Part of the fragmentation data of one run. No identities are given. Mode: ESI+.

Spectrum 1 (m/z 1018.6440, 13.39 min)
90.0445[3%] 93.0819[3%] 113.9112[2%] 140.0023[2%] 148.1724[3%] 205.8047[3%] 282.1283[3%] 290.7732[3%] 375.1649[6%] 376.1535[4%] 431.2194[4%] 448.0465[3%] 531.2595[100%] 532.2629[96%] 771.2271[3%] 792.8424[4%] 823.4275[3%] 867.7618[3%]

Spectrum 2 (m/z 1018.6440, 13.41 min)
451.3808[3%] 531.3246[100%] 532.3586[100%] 533.4431[4%] 621.2934[3%] 658.8381[3%] 702.3784[2%] 721.3365[5%] 730.5618[3%] 761.0414[3%] 907.6981[1%] 939.1366[2%] 965.5970[2%] 973.5190[3%] 979.6750[3%] 983.5303[4%] 984.7001[1%] 1001.7076[6%]

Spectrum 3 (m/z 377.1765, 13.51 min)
263.0461[7%] 264.0494[24%] 265.0515[35%] 319.1079[3%] 320.1118[34%] 321.1146[100%] 377.1770[75%]

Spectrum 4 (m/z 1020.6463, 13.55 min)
325.1677[10%] 531.3199[42%] 532.3167[100%] 533.3472[94%] 534.3646[79%] 573.5438[18%] 619.5356[10%] 701.4016[16%] 708.7367[10%] 733.2892[10%] 776.3573[13%] 879.4922[12%] 935.9502[11%] 985.8865[12%] 986.7001[10%] 1002.7179[35%] 1003.7423[14%] 1020.6417[80%]

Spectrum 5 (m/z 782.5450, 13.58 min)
335.3932[24%] 431.2887[16%] 487.5768[14%] 489.1780[22%] 560.1580[13%] 570.2007[17%] 599.5339[38%] 602.8922[45%] 671.5532[13%] 684.7916[22%] 695.4076[63%] 706.5363[16%] 723.5514[13%] 724.5317[32%] 752.5156[19%] 764.3669[100%] 765.4930[16%] 767.2413[22%]

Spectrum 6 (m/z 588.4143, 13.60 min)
291.2060[8%] 471.4989[10%] 487.3994[31%] 488.4341[11%] 497.5909[8%] 525.2051[17%] 528.2140[13%] 529.2925[13%] 530.2162[10%] 531.2514[9%] 532.3686[9%] 543.3500[14%] 547.3969[10%] 552.1039[9%] 553.3419[28%] 569.5468[29%] 570.5252[100%] 571.3358[48%]

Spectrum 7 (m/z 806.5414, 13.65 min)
184.0745[8%] 320.2996[15%] 342.2844[5%] 381.3149[3%] 509.3656[14%] 511.4908[4%] 564.6694[4%] 606.6663[3%] 621.6696[3%] 662.3053[3%] 663.5938[4%] 708.6221[4%] 719.3846[6%] 748.6141[6%] 770.5919[6%] 783.7428[6%] 788.4342[100%] 789.1300[16%]

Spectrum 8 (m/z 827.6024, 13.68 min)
225.1913[4%] 319.2823[9%] 325.1907[4%] 341.2790[100%] 509.1022[10%] 531.4454[42%] 532.3516[63%] 598.6309[5%] 642.4811[4%] 653.2874[3%] 683.3861[5%] 686.5369[4%] 707.4750[3%] 783.4099[9%] 789.4569[7%] 794.0471[4%] 809.5173[17%] 810.6920[26%]

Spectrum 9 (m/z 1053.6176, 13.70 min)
545.5089[92%] 551.1676[61%] 567.3363[36%] 571.3690[53%] 585.3118[82%] 764.4662[56%] 822.3170[38%] 969.2301[73%] 973.7729[45%] 997.4939[41%] 1010.6538[68%] 1011.5659[100%] 1028.4882[28%] 1036.8246[31%]

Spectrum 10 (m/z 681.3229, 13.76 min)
183.9779[3%] 194.9593[100%] 284.2956[3%] 296.1051[2%] 425.3007[2%] 465.3623[2%] 541.3420[3%] 561.5865[3%] 581.5234[3%] 583.6317[3%] 585.9670[4%] 607.3364[2%] 608.9260[4%] 621.5346[2%] 644.5414[4%] 645.4784[4%] 663.4493[20%] 664.5039[10%]

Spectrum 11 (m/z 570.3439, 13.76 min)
104.1068[6%] 105.1102[1%] 124.9993[1%] 184.0728[100%] 185.0765[34%] 186.0772[19%] 385.2732[1%] 552.3325[2%] 570.3375[3%]

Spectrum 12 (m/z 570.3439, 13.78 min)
183.9819[67%] 184.9927[29%] 186.0546[12%] 385.1905[6%] 465.2978[1%] 513.3688[3%] 514.2617[5%] 525.3412[1%] 536.9875[1%] 550.5168[2%] 551.3853[26%] 552.3762[100%] 553.5037[2%]

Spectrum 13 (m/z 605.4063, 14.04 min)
247.2284[38%] 255.0913[12%] 265.2053[68%] 267.3134[23%] 353.3128[14%] 363.3815[14%] 464.4247[21%] 483.2811[18%] 516.2793[13%] 531.5170[35%] 545.2719[35%] 547.3685[31%] 549.1124[17%] 552.4684[17%] 562.3227[25%] 569.5751[16%] 587.3784[100%] 588.3391[24%]

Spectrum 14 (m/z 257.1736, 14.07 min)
95.0854[79%] 109.1009[100%] 123.1165[29%] 127.0384[56%] 141.1269[30%] 183.1739[67%] 201.1839[93%] 239.1792[38%]

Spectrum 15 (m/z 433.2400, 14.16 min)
98.9840[100%] 147.1162[3%] 171.1488[3%] 208.9525[23%] 210.9496[31%] 212.9462[3%] 215.1417[1%] 223.0518[2%] 244.9971[8%] 279.1146[2%] 320.1120[2%] 320.9184[7%] 321.0286[4%] 321.1146[4%] 322.9150[4%] 376.1737[3%] 377.0901[7%] 377.1768[11%]

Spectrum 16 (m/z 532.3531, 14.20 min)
319.1069[3%] 320.1133[3%] 375.1708[48%] 376.1740[100%] 431.2333[23%] 432.2368[94%] 487.2991[3%] 488.2993[38%]

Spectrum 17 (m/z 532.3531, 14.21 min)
376.1048[1%] 431.2262[7%] 432.2447[22%] 487.3408[14%] 488.2868[100%] 489.0082[4%]

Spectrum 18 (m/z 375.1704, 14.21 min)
263.0462[100%] 319.1089[89%] 375.1713[20%]

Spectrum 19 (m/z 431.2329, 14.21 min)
98.9840[3%] 263.0460[10%] 319.1087[54%] 375.1709[100%] 431.2350[1%]

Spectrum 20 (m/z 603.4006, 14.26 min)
189.1092[39%] 265.2766[37%] 297.1646[20%] 469.3799[22%] 487.2180[29%] 515.5342[19%] 527.1859[20%] 529.7668[63%] 541.1868[38%] 543.3041[90%] 544.1303[25%] 545.4216[44%] 547.2963[100%] 548.2343[88%] 561.4376[30%] 565.1939[36%] 585.5663[71%] 586.4759[27%]

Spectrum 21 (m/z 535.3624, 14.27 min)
96.0963[3%] 160.9092[3%] 218.9858[4%] 267.8338[3%] 320.1134[9%] 321.1156[15%] 322.1190[9%] 375.1700[6%] 376.1741[33%] 377.1775[100%] 378.1802[96%] 403.9138[3%] 415.1878[3%] 419.9960[4%] 432.2342[6%] 433.2388[15%] 434.2441[30%] 487.2929[4%]

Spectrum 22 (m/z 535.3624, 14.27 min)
377.3026[1%] 432.4248[1%] 433.2877[8%] 434.2427[14%] 489.3549[22%] 490.3156[100%] 517.4582[1%] 518.4573[1%] 526.8972[2%]

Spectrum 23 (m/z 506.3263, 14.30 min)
143.8335[6%] 145.0685[5%] 183.9006[6%] 184.0562[6%] 188.0306[5%] 214.8554[5%] 293.6944[5%] 375.1515[17%] 376.1739[40%] 377.1769[73%] 386.2785[8%] 408.2561[6%] 430.2090[6%] 432.2390[27%] 433.2400[100%] 440.4204[7%] 475.2628[5%] 489.3025[79%]

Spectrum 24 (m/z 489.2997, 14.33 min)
142.8720[2%] 143.0533[2%] 193.9138[3%] 210.1108[3%] 262.1110[3%] 319.1092[4%] 320.1129[16%] 321.1144[18%] 321.2508[3%] 375.1741[10%] 376.1743[61%] 377.1768[100%] 413.9493[3%] 432.2341[5%] 433.2384[11%] 473.1774[3%]

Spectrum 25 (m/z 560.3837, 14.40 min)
206.0152[11%] 295.2289[11%] 343.3150[4%] 419.2455[11%] 431.3584[9%] 479.4120[8%] 483.3063[4%] 487.3638[100%] 497.5401[17%] 501.1607[14%] 504.3305[11%] 511.2114[3%] 515.4513[14%] 518.7394[5%] 530.6968[10%] 542.5827[35%] 543.6354[16%]

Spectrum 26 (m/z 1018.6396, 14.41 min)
416.2144[4%] 531.3035[51%] 532.3138[100%] 555.4678[3%] 600.6302[4%] 662.5300[3%] 915.5521[7%] 959.7468[15%] 984.5233[13%] 1001.6511[5%]

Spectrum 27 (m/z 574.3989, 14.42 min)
335.2984[4%] 389.3595[100%] 403.2323[6%] 431.2619[4%] 433.2552[6%] 487.2993[60%] 488.4052[4%] 499.2465[5%] 501.4628[5%] 511.5380[8%] 515.4395[3%] 520.5544[4%] 529.4415[46%] 538.6731[5%] 555.5658[5%] 556.3418[32%] 557.2653[8%] 565.2009[5%]

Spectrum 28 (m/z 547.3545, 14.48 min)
133.0856[8%] 163.1195[7%] 184.0732[100%] 185.0767[59%] 186.0774[63%] 187.0808[14%] 329.3504[7%] 337.0253[6%] 376.1613[12%] 377.1699[9%] 385.4138[7%] 417.3347[6%] 417.3752[7%] 431.2195[12%] 440.9054[6%] 494.2461[6%] 516.9922[7%]

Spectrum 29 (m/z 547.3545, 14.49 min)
163.9928[5%] 184.0677[6%] 185.1148[4%] 186.0166[3%] 318.3000[2%] 404.3513[1%] 407.4107[3%] 425.2695[6%] 487.2830[23%] 488.3279[5%] 491.4850[1%] 502.2539[2%] 504.0950[1%] 505.2614[100%] 513.1331[2%] 529.3889[23%] 530.3781[22%] 547.3497[11%]

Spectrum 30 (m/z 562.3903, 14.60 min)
142.0146[18%] 359.3163[19%] 362.2488[35%] 380.1745[19%] 391.2808[15%] 407.9559[26%] 409.2395[29%] 423.2714[23%] 481.2067[14%] 487.1859[54%] 499.1696[20%] 502.3288[23%] 505.3266[16%] 517.4558[47%] 519.3784[21%] 543.6318[21%] 544.6124[100%] 545.4614[22%]

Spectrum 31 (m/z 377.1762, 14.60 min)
136.1116[1%] 206.0720[1%] 263.0461[9%] 264.0493[34%] 265.0515[43%] 294.1033[3%] 319.1082[3%] 320.1118[37%] 321.1145[100%] 377.1773[60%]

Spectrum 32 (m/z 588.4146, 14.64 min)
172.1096[6%] 294.3147[5%] 447.2110[34%] 485.2673[100%] 489.4543[7%] 517.4526[6%] 525.3955[8%] 527.2190[20%] 531.8734[9%] 535.1677[8%] 543.2671[13%] 547.1083[5%] 553.4461[10%] 556.6356[5%] 566.9257[5%] 569.4692[21%] 570.4330[70%] 571.4824[24%]

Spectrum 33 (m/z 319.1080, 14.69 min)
236.1195[1%] 263.0461[40%] 264.0495[100%] 302.1653[2%] 302.2471[6%] 303.1707[2%] 303.2509[1%] 319.1104[2%]

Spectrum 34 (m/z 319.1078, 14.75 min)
263.0460[100%] 302.1658[1%] 319.1085[37%]

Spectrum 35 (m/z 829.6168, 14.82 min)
185.0914[12%] 227.1300[17%] 426.8615[17%] 496.2120[16%] 531.2301[34%] 532.3969[100%] 546.2314[33%] 618.2688[12%] 659.5767[13%] 673.6388[19%] 703.7131[24%] 770.8928[23%] 773.4978[11%] 788.4768[15%] 798.8822[17%] 811.5906[16%] 812.5859[58%] 821.7070[29%]

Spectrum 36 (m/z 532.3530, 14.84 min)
319.1085[4%] 375.1711[100%] 431.2335[81%] 487.2960[29%] 532.3535[5%]

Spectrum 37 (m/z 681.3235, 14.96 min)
194.8886[100%] 294.1993[8%] 342.1693[5%] 367.3154[6%] 368.1890[11%] 507.3405[6%] 521.3421[5%] 536.1830[5%] 570.1952[25%] 581.2020[6%] 583.4053[7%] 605.6348[8%] 621.2995[6%] 624.1679[5%] 625.9899[6%] 631.4332[9%] 663.4137[73%] 664.4534[46%]

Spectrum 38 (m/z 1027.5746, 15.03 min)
361.3374[9%] 385.2744[17%] 502.3155[35%] 508.2158[7%] 526.2775[100%] 648.1940[2%] 649.3181[3%] 687.7982[2%] 807.5272[4%] 904.6787[4%] 965.3823[3%] 966.5322[19%] 970.6118[4%] 971.4836[3%] 972.4293[5%] 992.5596[2%] 1009.6960[5%] 1010.4070[2%]

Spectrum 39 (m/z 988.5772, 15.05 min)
233.8723[10%] 487.7927[32%] 503.3377[34%] 618.3749[23%] 871.3333[43%] 927.7115[100%] 970.8467[14%] 976.5310[35%]

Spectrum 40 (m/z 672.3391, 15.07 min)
186.1801[37%] 293.1905[31%] 294.1908[20%] 320.2751[18%] 326.3725[50%] 433.3627[13%] 442.3023[67%] 452.4526[14%] 459.4140[25%] 531.3242[21%] 588.4520[31%] 614.4281[23%] 617.3184[87%] 628.2728[44%] 629.3967[46%] 647.0157[32%] 654.5705[87%] 655.3740[100%]

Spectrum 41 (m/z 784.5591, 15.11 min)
298.3041[24%] 359.1893[3%] 375.3412[7%] 487.5535[9%] 526.1201[6%] 613.5092[4%] 637.2247[3%] 643.5742[7%] 655.2577[4%] 672.4326[5%] 699.1497[4%] 703.4349[3%] 725.1768[2%] 728.5117[100%] 729.1820[4%] 754.6111[4%] 766.6178[23%] 767.4677[10%]

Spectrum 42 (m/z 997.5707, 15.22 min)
142.1198[2%] 180.8315[2%] 249.0036[2%] 273.2236[2%] 336.6702[2%] 342.1776[2%] 379.2013[2%] 408.4897[2%] 429.2373[2%] 489.9459[2%] 504.9947[2%] 509.2776[60%] 510.2815[100%] 511.2837[52%] 594.5903[2%] 614.2595[2%] 671.6971[2%] 855.9570[2%]

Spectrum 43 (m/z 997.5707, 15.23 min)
455.3785[5%] 509.2754[39%] 510.3243[100%] 511.3215[85%] 521.3846[4%] 856.8761[3%] 884.6594[4%] 885.5616[16%] 939.5323[5%] 940.6173[64%] 941.6055[53%] 942.5139[11%] 959.7908[3%] 964.9813[4%] 971.3538[2%] 978.5831[2%] 979.7284[12%] 997.5677[26%]

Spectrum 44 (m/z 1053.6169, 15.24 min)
323.1971[24%] 528.3125[17%] 545.3715[100%] 546.2108[35%] 569.5693[34%] 798.8652[50%] 997.6777[89%] 1016.8683[82%]

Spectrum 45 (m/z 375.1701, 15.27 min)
263.0461[49%] 319.1086[100%] 375.1709[53%]

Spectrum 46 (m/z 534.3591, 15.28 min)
147.8263[1%] 230.9976[1%] 263.0432[2%] 319.0842[3%] 320.1089[5%] 321.1148[2%] 375.1728[12%] 376.1743[71%] 377.1770[96%] 390.2469[2%] 431.2301[3%] 432.2372[47%] 433.2400[100%] 488.3021[6%] 489.3023[38%] 534.3615[5%]

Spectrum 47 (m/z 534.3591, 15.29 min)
431.3461[1%] 432.2680[8%] 433.2827[20%] 488.2776[20%] 489.2979[100%] 489.9016[6%]

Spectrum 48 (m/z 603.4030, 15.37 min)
153.0701[21%] 247.2116[30%] 265.2254[61%] 275.9081[19%] 329.1338[25%] 387.4436[31%] 401.1270[24%] 474.4643[27%] 527.1591[66%] 528.0882[23%] 529.5516[69%] 544.4043[17%] 545.4805[61%] 547.1952[100%] 548.5120[22%] 561.3541[67%] 585.5458[48%] 586.7477[29%]

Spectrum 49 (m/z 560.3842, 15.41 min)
277.1003[13%] 280.0983[11%] 318.2607[15%] 353.2593[11%] 460.4393[13%] 487.5397[36%] 497.4400[99%] 499.2270[27%] 501.5674[31%] 502.5027[100%] 509.2596[11%] 515.3992[27%] 525.4969[19%] 541.2783[13%] 542.3712[37%] 543.5797[82%] 544.5383[22%] 551.4619[17%]

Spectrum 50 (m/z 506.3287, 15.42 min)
95.0155[4%] 120.9660[7%] 122.0319[4%] 130.8626[5%] 138.0700[4%] 287.2542[4%] 330.2399[4%] 333.0385[4%] 375.1641[12%] 376.1743[40%] 377.1768[68%] 386.2744[8%] 408.2548[7%] 426.2639[6%] 432.2354[26%] 433.2393[100%] 488.2231[12%] 489.3026[50%]

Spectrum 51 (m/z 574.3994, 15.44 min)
291.3200[2%] 297.3609[2%] 315.2292[2%] 335.2862[2%] 389.3148[100%] 403.2502[8%] 447.2033[2%] 448.2952[2%] 469.3559[6%] 485.3920[3%] 487.2866[5%] 511.3518[2%] 528.6120[3%] 529.4249[48%] 530.2805[2%] 538.4373[2%] 556.3305[29%] 557.5552[6%]

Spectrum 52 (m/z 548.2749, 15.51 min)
425.2638[4%] 486.3552[1%] 487.2330[100%] 505.2296[91%] 530.2490[22%]

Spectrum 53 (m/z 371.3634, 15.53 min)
101.0594[35%] 109.1009[6%] 111.0438[54%] 111.8919[3%] 116.9452[3%] 116.9678[41%] 121.1565[3%] 129.0542[38%] 129.8741[4%] 147.0654[5%] 195.0357[100%] 250.2936[4%] 263.2184[5%] 268.9491[7%] 279.8975[3%] 285.0085[9%]

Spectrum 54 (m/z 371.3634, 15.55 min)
177.1223[9%] 195.1168[21%] 213.1971[8%] 237.1663[8%] 241.0284[10%] 259.1249[28%] 283.1746[13%] 295.0515[8%] 299.3529[14%] 308.8633[10%] 311.2126[18%] 313.3091[10%] 315.0500[37%] 326.2276[29%] 329.0190[100%] 353.3611[76%] 354.2035[13%] 355.0998[30%]

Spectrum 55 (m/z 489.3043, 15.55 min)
210.1096[100%] 302.2447[8%] 318.2381[1%] 320.1115[2%] 321.1157[2%] 375.1714[3%] 376.1742[14%] 377.1770[24%] 400.9870[1%] 432.2394[1%] 433.2410[7%]

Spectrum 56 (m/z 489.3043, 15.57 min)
190.9330[3%] 210.0028[100%] 211.0690[5%] 302.3327[9%] 318.2293[11%] 319.3177[3%] 376.2397[4%] 377.1879[7%] 400.8290[4%] 415.3183[4%] 431.2533[4%] 432.2357[23%] 433.2122[74%] 436.2059[4%] 443.4130[3%] 471.3783[26%] 472.4272[9%] 480.6711[6%]

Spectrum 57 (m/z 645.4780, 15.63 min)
194.0500[4%] 250.1933[4%] 260.0815[3%] 316.1914[7%] 317.1794[4%] 318.1452[15%] 332.1848[6%] 333.3346[3%] 334.1954[12%] 350.2142[21%] 459.2129[7%] 474.2577[6%] 489.2503[24%] 545.4159[55%] 627.2742[11%] 628.4434[13%] 637.0038[3%] 645.4719[100%]

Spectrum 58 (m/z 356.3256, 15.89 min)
138.1722[9%] 139.1122[11%] 199.0852[12%] 226.0830[12%] 256.1874[14%] 274.0788[8%] 279.1763[14%] 282.2529[14%] 296.1599[17%] 298.2457[27%] 299.1997[13%] 300.1983[17%] 310.2311[11%] 311.2709[31%] 320.2791[100%] 324.3467[12%] 338.2915[90%] 339.1873[18%]

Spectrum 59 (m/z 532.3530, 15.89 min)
319.1088[4%] 375.1714[100%] 431.2340[79%] 487.2966[28%] 532.3541[4%]

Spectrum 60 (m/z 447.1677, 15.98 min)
141.0650[3%] 158.9868[3%] 176.9968[6%] 215.1099[11%] 222.9442[14%] 241.0401[6%] 259.0619[20%] 271.1786[8%] 279.0349[21%] 289.1620[6%] 307.1086[4%] 335.0521[67%] 391.0670[100%] 392.1311[2%] 428.3416[4%] 429.3749[10%] 430.3588[7%] 431.4209[4%]

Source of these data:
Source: Mus musculus
Acquired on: LTQ Orbitrap Velos
Preparation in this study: MPLEx chloroform/methanol extraction of homogenized cortex, lipid phase analysed by reversed-phase LC-MS/MS (C18 HSS T3 150 mm column), positive mode, LTQ Orbitrap Velos.
Study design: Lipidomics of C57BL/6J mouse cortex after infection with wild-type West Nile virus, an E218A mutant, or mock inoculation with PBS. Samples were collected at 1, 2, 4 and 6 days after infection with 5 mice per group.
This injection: material: brain cortex; strain: C57BL/6J; time: 6 days; treatment: wild-type West Nile virus; method: LC-MS/MS lipidomics, positive mode, C18 150 mm; extract: MPLEx chloroform/methanol, lipid phase
Dataset: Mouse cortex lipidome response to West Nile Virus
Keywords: omics, lipidomics, WNV
